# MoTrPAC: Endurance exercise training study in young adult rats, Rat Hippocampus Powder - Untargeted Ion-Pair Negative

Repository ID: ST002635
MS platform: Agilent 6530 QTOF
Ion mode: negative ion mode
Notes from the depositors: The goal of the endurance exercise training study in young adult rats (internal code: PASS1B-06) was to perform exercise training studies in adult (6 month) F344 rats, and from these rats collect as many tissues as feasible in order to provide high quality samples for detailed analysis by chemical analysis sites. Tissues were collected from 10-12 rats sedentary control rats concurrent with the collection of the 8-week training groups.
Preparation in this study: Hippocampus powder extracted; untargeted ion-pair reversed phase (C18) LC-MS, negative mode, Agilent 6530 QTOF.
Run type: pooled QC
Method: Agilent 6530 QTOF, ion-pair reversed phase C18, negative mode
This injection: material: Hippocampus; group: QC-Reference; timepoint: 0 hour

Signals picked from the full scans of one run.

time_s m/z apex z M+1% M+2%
795 919.039 1.1e3 - - -
795 672.034 8.6e2 - - -
795 806.040 7.9e2 - - -
795 762.058 7.7e2 - - -
796 713.037 1.7e3 - - -
796 669.029 1.6e3 - - -
796 781.035 1.5e3 - - -
796 661.044 1.4e3 - - -
796 869.061 1.3e3 - - -
796 579.032 1.2e3 - - -
796 939.034 1.0e3 - - -
796 967.056 9.5e2 - - -
796 949.039 9.2e2 - - -
796 670.059 8.0e2 - - -
796 750.054 7.5e2 - - -
797 753.045 1.5e3 - - -
797 633.039 1.4e3 - - -
797 643.047 1.3e3 - - -
797 595.024 1.2e3 - - -
797 752.050 1.2e3 - - -
797 597.032 1.2e3 - - -
797 917.045 1.1e3 - - -
797 112.986 1.1e3 - - -
797 955.057 8.6e2 - - -
797 730.056 8.3e2 - - -
797 935.053 8.3e2 - - -
797 541.024 8.3e2 - - -
797 860.068 7.7e2 - - -
797 965.058 7.2e2 - - -
798 729.036 1.9e3 - - -
798 645.035 1.6e3 - - -
798 725.047 1.4e3 - - -
798 901.046 1.4e3 - - -
798 931.055 1.2e3 - - -
798 649.030 1.2e3 - - -
798 907.045 1.2e3 - - -
798 623.039 1.1e3 - - -
798 911.034 1.1e3 - - -
798 636.023 1.0e3 - - -
798 630.024 9.1e2 - - -
798 963.065 9.0e2 - - -
798 716.061 7.6e2 - - -
798 708.033 7.5e2 - - -
799 679.048 2.0e3 - - -
799 849.032 1.6e3 - - -
799 689.043 1.6e3 1 61 -
799 781.051 1.5e3 - - -
799 899.050 1.4e3 - - -
799 694.034 1.3e3 - - -
799 631.039 1.3e3 - - -
799 664.050 1.1e3 - - -
799 712.033 1.1e3 - - -
799 497.240 1.1e3 - - -
799 601.322 1.0e3 - - -
799 774.062 1.0e3 - - -
799 660.045 8.8e2 - - -
799 957.053 8.6e2 - - -
799 954.053 7.6e2 - - -
800 705.039 1.9e3 - - -
800 817.043 1.7e3 - - -
800 701.038 1.7e3 - - -
800 713.028 1.6e3 - - -
800 667.038 1.5e3 - - -
800 867.049 1.5e3 - - -
800 615.036 1.5e3 - - -
800 905.051 1.2e3 - - -
800 861.062 1.1e3 - - -
800 862.040 9.9e2 - - -
800 824.047 9.8e2 - - -
800 945.054 9.8e2 - - -
801 741.045 2.0e3 - - -
801 785.045 1.8e3 - - -
801 869.048 1.6e3 - - -
801 859.035 1.5e3 - - -
801 673.046 1.4e3 - - -
801 887.049 1.4e3 - - -
801 681.034 1.4e3 1 60 -
801 913.041 1.3e3 - - -
801 885.050 1.2e3 - - -
801 581.023 1.2e3 - - -
801 583.036 1.1e3 - - -
801 575.027 1.1e3 - - -
801 573.023 1.1e3 - - -
801 923.046 1.1e3 - - -
801 642.042 1.1e3 - - -
801 875.042 1.0e3 - - -
801 718.038 9.6e2 - - -
801 876.068 8.7e2 - - -
801 626.026 7.5e2 - - -
802 711.036 1.8e3 - - -
802 807.039 1.6e3 - - -
802 639.037 1.6e3 - - -
802 675.038 1.6e3 - - -
802 655.030 1.6e3 - - -
802 685.039 1.6e3 - - -
802 877.052 1.5e3 - - -
802 825.042 1.4e3 1 79 -
802 631.027 1.1e3 - - -
802 656.052 1.1e3 - - -
802 710.045 1.0e3 - - -
802 812.034 9.5e2 - - -
802 545.018 9.4e2 - - -
802 589.037 8.4e2 - - -
802 632.025 8.1e2 - - -
802 922.040 7.5e2 - - -
803 683.032 1.9e3 - - -
803 633.031 1.9e3 1 48 -
803 599.026 1.3e3 - - -
803 923.058 1.2e3 - - -
803 895.057 1.2e3 - - -
803 933.044 9.7e2 - - -
803 736.055 9.5e2 - - -
803 662.048 8.4e2 - - -
803 584.032 8.0e2 - - -
803 947.087 8.0e2 - - -
804 892.211 2.3e3 1 48 -
804 813.043 1.8e3 1 49 -
804 721.047 1.5e3 - - -
804 673.027 1.5e3 - - -
804 921.054 1.4e3 - - -
804 601.030 1.3e3 1 46 -
804 619.029 1.3e3 - - -
804 842.046 1.2e3 - - -
804 607.030 1.2e3 - - -
804 700.025 1.1e3 - - -
804 569.026 1.1e3 - - -
804 595.032 1.0e3 - - -
804 846.032 9.6e2 - - -
804 764.054 9.3e2 - - -
804 674.043 9.1e2 - - -
804 577.022 7.6e2 - - -
804 618.022 7.2e2 - - -
805 791.042 1.9e3 - - -
805 719.036 1.8e3 - - -
805 551.028 1.5e3 - - -
805 756.042 1.3e3 - - -
805 593.027 1.2e3 - - -
805 973.047 1.0e3 - - -
805 914.192 9.7e2 - - -
805 1109.122 9.6e2 - - -
805 742.049 9.5e2 - - -
806 458.238 2.3e3 - - -
806 684.239 1.9e3 1 40 -
806 697.046 1.7e3 - - -
806 671.042 1.7e3 1 63 -
806 939.055 1.3e3 1 55 86
806 778.055 1.2e3 - - -
806 596.287 1.2e3 - - -
806 746.048 1.1e3 - - -
806 698.033 1.1e3 - - -
806 832.054 1.1e3 - - -
806 511.017 1.1e3 - - -
806 591.033 1.1e3 - - -
806 943.058 1.0e3 - - -
806 937.052 9.3e2 - - -
806 947.066 9.0e2 - - -
806 1024.148 8.6e2 - - -
806 648.043 8.2e2 - - -
806 894.075 8.0e2 - - -
806 930.064 7.3e2 - - -
807 555.352 2.6e3 1 32 -
807 316.921 2.1e3 - - -
807 715.039 2.0e3 - - -
807 811.043 2.0e3 - - -
807 849.048 1.8e3 - - -
807 759.036 1.8e3 - - -
807 777.039 1.7e3 - - -
807 854.193 1.5e3 - - -
807 889.055 1.4e3 - - -
807 792.062 1.1e3 - - -
807 769.214 1.1e3 - - -
807 870.067 1.0e3 - - -
807 605.028 9.8e2 - - -
807 987.054 8.8e2 - - -
807 666.057 8.8e2 - - -
807 939.169 8.5e2 - - -
807 537.342 8.4e2 - - -
807 806.052 7.8e2 - - -
807 587.024 7.6e2 - - -
808 903.043 1.2e3 - - -
808 595.025 1.0e3 - - -
808 571.033 9.2e2 - - -
808 720.036 9.1e2 - - -
808 754.034 8.6e2 - - -
808 676.035 8.5e2 - - -
808 991.083 7.7e2 - - -
808 626.036 7.4e2 - - -
808 979.060 7.4e2 - - -
809 773.044 2.6e3 - - -
809 693.035 2.1e3 - - -
809 697.034 2.1e3 - - -
809 713.043 1.8e3 - - -
809 711.041 1.8e3 - - -
809 621.030 1.4e3 - - -
809 724.043 1.3e3 - - -
809 692.036 1.2e3 - - -
809 838.057 1.1e3 - - -
809 1039.034 9.1e2 - - -
809 936.077 7.3e2 - - -
810 705.036 1.7e3 - - -
810 629.032 1.6e3 - - -
810 723.041 1.5e3 - - -
810 903.058 1.5e3 - - -
810 653.039 1.3e3 - - -
810 892.050 1.2e3 - - -
810 756.055 1.1e3 - - -
810 708.047 1.1e3 - - -
810 891.067 1.1e3 - - -
810 652.048 1.0e3 - - -
810 611.026 1.0e3 - - -
810 585.026 7.2e2 - - -
811 765.042 1.8e3 - - -
811 885.058 1.6e3 - - -
811 857.053 1.6e3 - - -
811 913.059 1.3e3 - - -
811 961.057 1.2e3 - - -
811 730.042 9.5e2 - - -
811 613.025 8.5e2 - - -
811 636.032 8.4e2 - - -
811 989.068 7.2e2 - - -
811 1023.076 7.2e2 - - -
812 785.050 2.8e3 - - -
812 735.039 2.0e3 - - -
812 781.043 1.8e3 - - -
812 901.056 1.7e3 - - -
812 595.998 1.1e3 - - -
812 921.066 1.1e3 - - -
812 666.033 1.0e3 - - -
812 646.039 9.9e2 - - -
812 593.016 9.5e2 - - -
812 971.068 8.9e2 - - -
812 910.062 8.1e2 - - -
813 787.048 2.2e3 1 68 -
813 675.029 2.1e3 - - -
813 919.056 2.0e3 - - -
813 719.028 1.8e3 - - -
813 853.053 1.7e3 - - -
813 731.041 1.6e3 - - -
813 673.035 1.5e3 - - -
813 702.050 1.5e3 - - -
813 933.061 1.4e3 - - -
813 643.029 1.3e3 - - -
813 828.049 1.3e3 - - -
813 814.044 1.2e3 - - -
813 931.061 1.2e3 - - -
813 664.031 1.1e3 - - -
813 654.050 1.0e3 - - -
814 727.036 2.5e3 - - -
814 793.046 2.1e3 - - -
814 743.046 1.8e3 - - -
814 897.051 1.8e3 1 86 -
814 737.043 1.8e3 - - -
814 875.057 1.7e3 - - -
814 780.050 1.4e3 - - -
814 532.113 1.3e3 - - -
814 748.040 1.3e3 - - -
814 762.048 1.3e3 - - -
814 820.067 1.2e3 - - -
814 891.049 1.2e3 - - -
814 746.040 1.2e3 - - -
814 510.131 1.2e3 - - -
814 925.074 1.1e3 - - -
814 943.076 1.1e3 - - -
814 617.086 1.1e3 - - -
814 688.037 1.1e3 - - -
814 927.065 1.0e3 - - -
814 848.060 9.5e2 - - -
814 752.091 8.3e2 - - -
814 569.016 7.5e2 - - -
815 835.049 2.3e3 - - -
815 783.048 2.2e3 - - -
815 811.053 2.2e3 - - -
815 721.039 1.9e3 - - -
815 887.054 1.8e3 1 59 -
815 699.036 1.8e3 - - -
815 867.061 1.8e3 - - -
815 768.051 1.6e3 - - -
815 619.024 1.6e3 - - -
815 647.042 1.4e3 - - -
815 907.065 1.2e3 - - -
815 674.047 1.2e3 - - -
815 902.049 1.2e3 - - -
815 925.057 1.2e3 - - -
815 712.033 1.1e3 - - -
815 949.068 1.1e3 - - -
815 864.051 1.1e3 - - -
815 912.058 1.0e3 - - -
815 961.070 1.0e3 - - -
815 583.036 8.9e2 - - -
816 833.048 1.9e3 - - -
816 845.054 1.8e3 - - -
816 713.033 1.8e3 - - -
816 645.027 1.4e3 - - -
816 808.049 1.4e3 - - -
816 469.029 1.4e3 - - -
816 872.043 1.3e3 - - -
816 754.051 1.3e3 - - -
816 484.276 1.0e3 - - -
816 732.043 9.3e2 - - -
816 636.015 8.1e2 - - -
816 100.935 8.1e2 - - -
817 779.043 2.3e3 - - -
817 817.053 2.2e3 1 76 -
817 789.047 2.2e3 - - -
817 839.042 2.1e3 - - -
817 815.044 2.0e3 - - -
817 855.048 1.9e3 1 70 -
817 719.036 1.7e3 - - -
817 871.051 1.6e3 - - -
817 857.059 1.5e3 - - -
817 861.050 1.5e3 - - -
817 706.044 1.4e3 - - -
817 897.070 1.4e3 - - -
817 736.048 1.2e3 - - -
817 794.046 1.1e3 - - -
817 601.021 1.1e3 - - -
817 621.044 9.4e2 - - -
817 591.039 7.7e2 - - -
818 797.047 2.3e3 - - -
818 825.052 2.3e3 - - -
818 733.038 2.1e3 - - -
818 445.200 2.1e3 - - -
818 759.043 2.0e3 1 78 -
818 801.043 2.0e3 - - -
818 683.037 1.7e3 - - -
818 707.048 1.6e3 - - -
818 651.029 1.5e3 1 56 102
818 893.064 1.4e3 - - -
818 915.062 1.3e3 - - -
818 744.060 1.3e3 - - -
818 728.049 1.3e3 - - -
818 918.073 1.1e3 - - -
818 627.039 1.1e3 - - -
818 959.079 9.1e2 - - -
818 906.077 8.5e2 - - -
818 955.062 8.2e2 - - -
818 579.018 8.0e2 - - -
819 725.035 2.5e3 - - -
819 805.044 2.3e3 - - -
819 765.039 2.1e3 - - -
819 743.037 2.0e3 - - -
819 829.049 2.0e3 1 56 90
819 851.051 2.0e3 1 60 -
819 843.057 2.0e3 1 65 -
819 821.048 2.0e3 - - -
819 753.047 1.9e3 - - -
819 879.055 1.7e3 1 62 -
819 703.041 1.7e3 - - -
819 691.030 1.6e3 - - -
819 778.045 1.4e3 - - -
819 655.020 1.3e3 - - -
819 649.022 1.3e3 1 67 -
819 878.046 1.2e3 - - -
819 625.031 1.2e3 - - -
819 617.017 1.0e3 - - -
819 692.059 9.9e2 - - -
819 939.067 9.7e2 - - -
819 593.024 9.5e2 - - -
820 741.040 2.1e3 - - -
820 819.053 1.9e3 - - -
820 723.034 1.8e3 - - -
820 709.032 1.8e3 - - -
820 740.038 1.6e3 - - -
820 911.058 1.5e3 - - -
820 816.062 1.5e3 - - -
820 782.063 1.4e3 - - -
820 924.062 9.3e2 - - -
820 698.103 8.9e2 - - -
820 569.029 7.3e2 - - -
821 362.159 3.0e3 - - -
821 868.064 2.7e3 - - -
821 791.044 2.3e3 - - -
821 761.038 2.1e3 - - -
821 841.051 2.0e3 - - -
821 861.064 1.8e3 1 75 -
821 836.064 1.5e3 - - -
821 710.044 1.4e3 - - -
821 661.020 1.4e3 - - -
821 882.073 1.4e3 - - -
821 687.024 1.3e3 - - -
821 748.051 1.3e3 - - -
821 722.045 1.3e3 - - -
821 430.293 1.2e3 - - -
821 790.062 1.1e3 - - -
821 690.043 1.1e3 - - -
821 605.009 9.1e2 - - -
821 381.167 9.0e2 - - -
821 623.017 8.9e2 - - -
822 803.049 2.2e3 - - -
822 751.034 2.1e3 1 68 87
822 731.040 2.0e3 1 68 -
822 767.045 2.0e3 - - -
822 810.049 1.9e3 - - -
822 809.042 1.9e3 - - -
822 763.037 1.9e3 - - -
822 849.064 1.9e3 - - -
822 669.030 1.9e3 - - -
822 837.056 1.9e3 - - -
822 681.021 1.8e3 - - -
822 745.040 1.8e3 - - -
